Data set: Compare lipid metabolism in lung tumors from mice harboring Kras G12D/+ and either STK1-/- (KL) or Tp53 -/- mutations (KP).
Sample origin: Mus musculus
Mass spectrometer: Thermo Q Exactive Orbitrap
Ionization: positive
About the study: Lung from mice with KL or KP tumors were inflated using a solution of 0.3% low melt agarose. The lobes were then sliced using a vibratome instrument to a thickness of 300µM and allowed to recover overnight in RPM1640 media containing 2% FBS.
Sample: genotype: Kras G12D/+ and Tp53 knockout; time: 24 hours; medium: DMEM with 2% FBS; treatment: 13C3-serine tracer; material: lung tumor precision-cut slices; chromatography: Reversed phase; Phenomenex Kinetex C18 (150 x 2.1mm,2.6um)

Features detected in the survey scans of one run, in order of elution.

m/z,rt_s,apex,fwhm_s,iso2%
947.708,925,6.7e5,9,-
871.678,925,6.5e5,9,-
567.562,925,1.5e6,6,-
987.914,925,6.8e5,16,-
834.717,925,6.6e5,15,-
702.675,926,2.0e6,6,15
952.777,926,1.7e6,14,-
684.665,926,1.2e6,6,-
669.621,926,7.4e5,10,-
700.681,926,6.7e5,14,-
858.718,927,1.0e6,7,-
791.697,927,9.7e5,10,-
676.624,927,1.9e6,5,-
625.519,928,1.6e6,9,-
668.618,928,1.5e6,10,-
540.503,928,1.0e6,10,-
1475.995,928,1.9e6,9,37
784.732,928,1.5e6,13,-
1497.977,928,8.0e5,10,-
674.642,929,4.0e6,7,-
676.648,929,3.3e6,6,-
675.645,929,3.0e6,7,-
573.488,929,2.7e6,10,-
946.726,929,2.6e6,16,-
636.656,929,2.2e6,7,-
1493.022,929,2.0e6,9,49
1305.315,929,7.4e5,5,-
846.751,929,5.3e6,11,-
633.582,929,1.2e6,10,-
1306.320,929,1.0e6,5,69
1327.298,929,6.6e5,5,98
989.921,929,6.6e5,57,-
881.682,930,6.7e5,7,-
1425.980,931,4.8e6,10,39
847.754,931,4.4e6,10,-
1447.962,931,2.2e6,13,-
981.862,931,1.6e6,31,-
699.678,931,1.4e6,16,-
966.754,932,7.1e6,21,25
696.686,932,6.0e6,6,12
845.748,932,6.0e6,11,-
1443.006,932,5.2e6,11,44
790.694,932,1.8e6,13,-
947.729,932,1.4e6,17,-
788.748,932,1.1e6,10,-
979.851,932,9.9e5,30,-
634.639,932,7.7e5,13,-
756.613,932,7.5e5,8,-
956.855,932,1.4e6,28,-
880.679,932,7.8e5,9,-
964.868,933,7.2e5,31,-
879.763,934,9.5e5,17,-
954.848,934,3.9e6,35,-
1517.022,934,7.6e5,11,49
860.733,935,6.3e5,8,-
660.665,935,6.3e5,12,-
896.752,935,3.8e6,14,-
823.678,935,3.4e6,21,-
828.744,935,2.5e6,17,-
609.581,935,2.1e6,9,-
591.571,935,2.0e6,8,-
1499.994,935,8.4e5,7,-
839.653,935,7.9e5,16,-
631.563,935,6.5e5,7,-
959.863,935,6.2e5,17,-
626.608,936,3.1e6,8,-
955.851,936,2.8e6,31,-
682.597,936,1.6e6,8,-
878.759,936,1.6e6,35,-
821.733,937,3.6e6,22,-
897.694,937,3.8e6,13,-
978.848,937,1.6e6,35,-
592.574,937,9.3e5,8,-
1004.864,937,9.1e5,26,-
748.696,937,7.0e5,23,-
687.645,937,6.9e5,6,-
957.858,938,2.2e6,37,-
913.668,938,1.3e6,13,-
978.760,938,6.4e5,19,-
913.795,939,5.6e6,18,-
693.637,939,4.7e6,18,-
780.707,939,3.4e6,14,14
912.794,939,1.4e6,39,-
686.642,939,1.4e6,5,-
830.750,939,6.2e5,12,-
858.752,939,1.9e6,20,-
889.763,939,8.0e5,18,-
899.701,939,7.8e5,14,-
697.589,939,7.4e5,14,-
698.592,939,6.4e5,3,-
914.798,940,3.2e6,20,-
953.756,941,1.1e6,24,-
910.785,942,4.6e6,23,-
855.726,942,1.8e6,11,-
980.766,942,1.2e6,16,-
960.802,942,8.4e5,48,-
622.649,942,6.4e5,7,-
896.709,943,4.0e6,21,-
953.818,943,2.9e6,44,-
690.675,943,1.5e6,6,-
978.821,943,1.5e6,20,-
915.800,943,1.1e6,18,-
623.503,943,9.2e5,8,-
895.705,943,8.1e5,21,-
672.665,943,1.0e6,6,-
906.794,943,9.7e5,17,-
694.635,944,2.2e6,12,11
518.368,944,6.7e5,64,-
1476.992,944,1.1e6,13,-
659.597,944,1.1e6,10,-
570.545,944,6.6e5,7,-
742.649,945,4.4e6,19,-
732.613,945,9.2e5,7,-
916.799,945,7.4e5,26,-
918.804,945,1.0e6,19,-
860.710,945,9.3e5,11,-
1730.517,945,6.4e5,12,-
954.820,946,8.6e5,17,-
660.600,946,6.9e5,9,-
602.522,947,4.1e6,9,-
861.714,947,6.4e5,13,-
1018.776,947,1.8e6,10,-
890.831,947,1.2e6,32,-
799.680,947,8.7e5,6,-
902.780,947,8.3e5,7,-
810.600,947,7.0e5,15,-
981.770,947,6.9e5,16,-
883.744,948,7.3e5,20,-
1474.980,948,4.3e6,9,-
917.802,948,1.8e6,18,-
905.792,948,1.5e6,15,-
1736.475,948,7.2e5,10,-
896.850,948,7.1e5,18,-
814.671,948,6.9e5,4,-
932.819,949,9.5e5,4,-
930.814,949,8.3e5,18,-
830.699,949,7.7e5,15,-
996.801,949,5.8e6,16,-
893.700,949,3.4e6,22,-
889.829,949,2.4e6,39,-
708.613,949,1.5e6,16,-
933.822,949,1.1e6,23,-
986.911,949,8.9e5,51,-
1016.770,950,5.5e6,11,-
977.757,950,7.4e5,20,-
1473.977,950,4.9e6,10,-
886.817,950,4.9e6,40,-
882.803,950,4.5e6,18,-
881.799,950,4.0e6,18,-
999.812,950,3.2e6,18,-
935.827,950,1.6e6,24,-
938.839,950,8.9e5,19,-
931.816,950,8.9e5,15,-
965.808,950,7.3e5,16,-
878.728,951,7.2e6,23,-
997.804,951,4.5e6,16,-
883.806,951,4.4e6,18,-
928.744,951,4.2e6,25,-
554.513,951,2.2e6,18,-
897.853,951,8.9e5,14,77
602.513,951,6.4e5,6,-
1735.472,951,6.4e5,13,-
670.598,951,6.3e5,9,-
709.616,951,1.1e6,6,-
894.843,951,7.4e5,15,-
1711.471,951,6.4e5,5,-
891.833,952,1.0e6,19,-
855.744,952,6.7e5,14,-
890.742,953,1.6e6,7,-
879.762,953,1.0e6,12,-
893.840,953,9.8e5,14,-
868.760,954,4.6e6,7,20
856.715,954,7.6e5,10,-
934.852,954,7.6e5,17,-
967.817,954,6.6e5,16,-
887.820,955,3.9e6,26,-
824.655,955,2.5e6,8,-
934.823,955,1.2e6,41,-
892.836,955,8.8e5,20,-
652.624,955,7.8e5,9,-
826.662,955,6.3e5,6,-
879.731,955,2.8e6,24,-
943.716,955,1.6e6,27,-
891.744,955,1.3e6,7,-
937.836,955,1.2e6,14,-
931.842,956,6.7e6,25,31
927.741,956,6.1e6,27,-
929.748,956,1.6e6,15,-
810.718,956,1.1e6,9,-
930.750,956,6.7e6,23,21
847.679,956,1.6e6,12,-
825.658,956,1.5e6,8,-
744.650,956,8.8e5,9,-
895.847,956,8.5e5,16,-
964.811,956,7.7e5,14,-
939.842,956,6.4e5,20,-
886.750,957,1.0e6,9,-
580.529,957,8.9e5,25,-
963.811,957,6.8e5,18,-
940.870,957,6.6e5,17,-
